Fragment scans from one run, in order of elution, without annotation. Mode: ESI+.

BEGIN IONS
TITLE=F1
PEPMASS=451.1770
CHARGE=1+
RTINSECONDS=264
327.123 999
166.074 533
345.133 183
178.074 100
167.077 71
86.097 62
180.090 51
120.082 50
344.124 46
70.066 43
149.048 43
END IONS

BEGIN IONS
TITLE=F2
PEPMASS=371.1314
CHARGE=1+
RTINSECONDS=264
166.088 999
148.077 183
291.173 143
120.082 88
106.066 77
273.162 32
177.104 31
END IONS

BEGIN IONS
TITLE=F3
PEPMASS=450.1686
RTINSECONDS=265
166.074 999
178.074 296
344.127 115
149.047 52
343.118 52
70.066 35
272.117 32
END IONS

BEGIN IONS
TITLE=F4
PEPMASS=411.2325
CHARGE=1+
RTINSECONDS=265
180.104 999
138.093 404
274.146 309
107.050 202
168.104 110
108.082 92
305.189 75
120.082 55
411.231 54
162.093 30
END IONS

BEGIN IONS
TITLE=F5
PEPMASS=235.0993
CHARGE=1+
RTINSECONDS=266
86.097 999
141.056 893
95.050 473
55.019 293
123.045 252
235.096 249
107.050 225
67.055 172
129.056 158
111.045 76
218.113 71
175.077 65
105.071 57
107.087 55
155.072 50
97.030 43
147.094 38
156.913 37
217.087 36
191.083 36
119.087 35
174.085 34
68.998 34
55.055 33
79.055 32
101.999 30
END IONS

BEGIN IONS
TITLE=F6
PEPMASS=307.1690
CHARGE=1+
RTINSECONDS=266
164.072 999
136.077 512
138.093 429
182.083 252
124.077 233
152.072 107
79.055 69
126.093 60
166.088 58
184.099 56
91.055 55
96.082 44
170.083 44
81.071 42
55.055 39
121.066 36
289.157 36
289.185 35
END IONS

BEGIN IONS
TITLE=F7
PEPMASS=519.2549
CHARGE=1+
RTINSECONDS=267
272.131 999
138.093 359
382.168 341
107.050 191
123.045 165
519.254 152
154.088 120
288.125 118
136.077 88
260.131 59
254.120 56
366.173 50
94.066 48
276.125 44
397.215 39
212.110 33
93.071 31
END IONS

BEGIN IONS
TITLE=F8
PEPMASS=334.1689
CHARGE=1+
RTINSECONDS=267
133.066 999
281.120 992
145.066 861
107.050 833
205.088 356
187.077 355
179.072 256
161.061 181
263.108 133
81.071 75
239.108 73
105.071 66
334.172 47
95.086 46
79.055 44
115.055 44
107.087 43
101.061 41
97.066 41
121.103 37
113.061 36
93.071 36
83.050 36
191.238 36
91.055 35
67.055 34
END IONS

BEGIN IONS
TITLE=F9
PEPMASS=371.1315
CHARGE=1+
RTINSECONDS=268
166.088 999
148.077 212
291.173 152
106.066 87
120.082 70
273.163 47
END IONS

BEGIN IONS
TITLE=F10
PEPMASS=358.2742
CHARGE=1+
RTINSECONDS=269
86.097 999
199.182 249
227.178 188
245.188 49
69.071 44
END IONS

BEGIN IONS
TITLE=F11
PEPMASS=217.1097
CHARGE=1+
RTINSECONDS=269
111.045 999
155.072 944
217.109 861
173.082 834
83.050 470
55.055 392
101.061 233
89.061 198
199.099 135
95.087 133
199.150 113
79.055 112
129.056 102
121.102 89
113.061 84
91.977 76
127.077 73
85.066 72
54.970 58
END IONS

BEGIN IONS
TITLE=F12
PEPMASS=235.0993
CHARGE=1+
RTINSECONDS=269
86.097 999
141.056 336
95.050 213
235.097 138
107.050 124
55.019 117
67.055 96
129.056 82
123.045 81
218.110 32
END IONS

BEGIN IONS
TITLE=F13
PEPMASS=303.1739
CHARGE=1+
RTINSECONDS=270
180.104 999
124.077 285
120.082 102
138.093 75
96.082 61
303.172 59
121.090 59
137.062 32
END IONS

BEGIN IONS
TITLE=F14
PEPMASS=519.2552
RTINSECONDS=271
272.131 999
288.125 408
107.050 274
138.093 273
382.169 207
154.088 125
123.045 113
86.097 92
519.254 91
136.077 89
120.082 86
70.066 70
272.102 65
254.119 58
260.131 49
276.125 42
274.226 38
473.352 35
289.996 33
72.064 31
END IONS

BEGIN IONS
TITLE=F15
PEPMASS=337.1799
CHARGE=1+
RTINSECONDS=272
164.072 999
182.083 824
136.077 507
124.077 137
72.082 79
231.173 59
107.050 32
97.066 31
END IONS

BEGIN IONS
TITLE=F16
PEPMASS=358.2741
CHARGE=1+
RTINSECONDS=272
86.097 999
199.182 287
227.177 194
69.071 51
245.188 51
END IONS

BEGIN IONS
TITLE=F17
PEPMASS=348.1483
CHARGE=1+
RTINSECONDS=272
295.099 999
267.105 412
249.093 244
225.093 208
107.050 164
313.108 160
221.098 146
207.083 92
277.088 73
123.045 62
285.114 55
93.071 47
267.081 41
86.097 40
180.103 38
145.067 37
79.055 36
97.066 36
249.114 33
312.910 31
107.086 31
210.069 30
69.071 30
END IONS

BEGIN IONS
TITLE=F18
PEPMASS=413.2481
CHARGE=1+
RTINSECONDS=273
182.119 999
122.098 849
307.205 767
107.050 237
247.183 218
413.247 179
164.109 144
83.086 76
126.093 58
289.193 57
108.082 49
277.037 44
55.055 41
END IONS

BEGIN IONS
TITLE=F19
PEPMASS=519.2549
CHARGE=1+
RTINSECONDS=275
288.125 999
138.093 327
382.168 314
272.130 246
107.050 171
123.045 136
120.082 108
519.253 104
154.088 85
179.096 60
276.125 47
228.104 44
413.211 43
134.098 42
86.097 42
260.132 39
END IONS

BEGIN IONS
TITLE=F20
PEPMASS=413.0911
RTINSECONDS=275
182.119 999
122.098 805
307.204 660
107.050 314
247.183 192
413.090 183
125.025 179
164.109 129
97.029 110
153.019 93
277.037 88
120.082 84
271.062 82
83.086 78
287.110 74
165.020 65
126.092 63
108.082 51
289.193 39
288.111 38
55.055 38
395.079 37
289.074 36
113.024 34
136.113 34
162.093 32
243.067 32
149.025 31
END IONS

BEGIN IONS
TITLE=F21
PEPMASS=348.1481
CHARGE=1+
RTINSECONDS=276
295.099 999
267.104 300
249.094 158
313.110 157
221.099 124
225.094 120
107.050 62
277.088 51
207.083 39
136.063 36
242.107 31
173.061 30
END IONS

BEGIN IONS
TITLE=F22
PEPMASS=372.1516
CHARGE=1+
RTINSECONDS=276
151.077 999
247.135 121
126.023 116
123.082 106
372.151 100
95.086 65
234.082 50
229.125 43
81.071 37
137.098 36
203.108 33
67.055 32
END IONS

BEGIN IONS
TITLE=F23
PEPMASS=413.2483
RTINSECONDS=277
182.119 999
122.098 797
307.205 736
107.050 320
247.183 214
413.248 192
164.109 139
125.025 107
126.093 71
289.193 69
83.086 56
97.029 55
271.063 55
120.082 49
153.020 42
108.082 41
55.055 39
277.036 36
165.020 34
79.055 30
END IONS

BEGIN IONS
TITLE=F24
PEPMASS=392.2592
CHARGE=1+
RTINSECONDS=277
86.097 999
120.082 292
199.182 205
227.178 143
233.167 131
279.173 76
69.071 72
261.163 64
END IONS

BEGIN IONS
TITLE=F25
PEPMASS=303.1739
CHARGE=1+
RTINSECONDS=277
180.104 999
124.077 293
303.174 101
120.082 92
138.093 85
137.061 53
121.090 45
243.153 37
96.082 33
END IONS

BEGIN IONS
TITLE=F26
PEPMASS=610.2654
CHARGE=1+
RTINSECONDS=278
473.179 999
379.136 934
254.120 351
107.050 335
200.109 322
136.077 286
138.093 226
212.108 191
94.066 173
261.093 162
226.125 152
367.135 109
108.082 108
242.120 105
148.077 94
122.098 93
306.152 87
610.260 66
70.066 47
86.097 39
120.083 36
236.110 36
197.084 33
END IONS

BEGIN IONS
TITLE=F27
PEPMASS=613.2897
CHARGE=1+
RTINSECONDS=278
462.272 999
126.023 738
480.282 589
498.293 391
337.256 303
227.146 193
209.135 179
319.245 173
516.305 162
199.150 143
159.118 137
208.066 127
81.071 114
213.166 110
105.071 107
119.087 106
157.103 101
95.086 100
145.103 97
133.103 89
185.134 81
147.118 81
107.087 80
93.071 80
131.087 79
183.119 77
227.182 76
169.103 73
225.165 65
70.066 59
171.119 57
109.102 54
143.087 54
108.013 50
241.197 49
211.150 49
END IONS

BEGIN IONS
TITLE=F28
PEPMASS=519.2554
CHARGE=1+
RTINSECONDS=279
288.126 999
138.093 463
382.169 362
272.130 315
107.050 238
123.045 195
519.256 152
395.199 130
120.082 118
154.088 93
466.266 76
271.124 67
179.096 66
126.023 61
216.104 59
134.098 53
364.158 48
212.109 44
226.126 39
270.114 36
242.118 36
276.126 35
94.066 35
136.077 35
228.104 35
254.120 32
166.088 31
95.087 30
END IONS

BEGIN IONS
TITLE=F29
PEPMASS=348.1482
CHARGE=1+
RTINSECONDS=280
295.099 999
267.104 360
249.094 196
313.109 138
221.099 115
107.051 77
225.094 76
207.083 57
285.115 40
277.088 40
173.062 38
145.067 36
91.055 35
67.055 31
END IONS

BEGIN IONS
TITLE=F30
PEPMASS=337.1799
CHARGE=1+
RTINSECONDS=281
164.072 999
182.083 787
136.077 534
124.077 214
END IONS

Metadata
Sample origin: Mus musculus
Mass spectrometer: Q Exactive
Data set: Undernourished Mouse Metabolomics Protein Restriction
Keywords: mouse fecal metabolome, undernourished mice
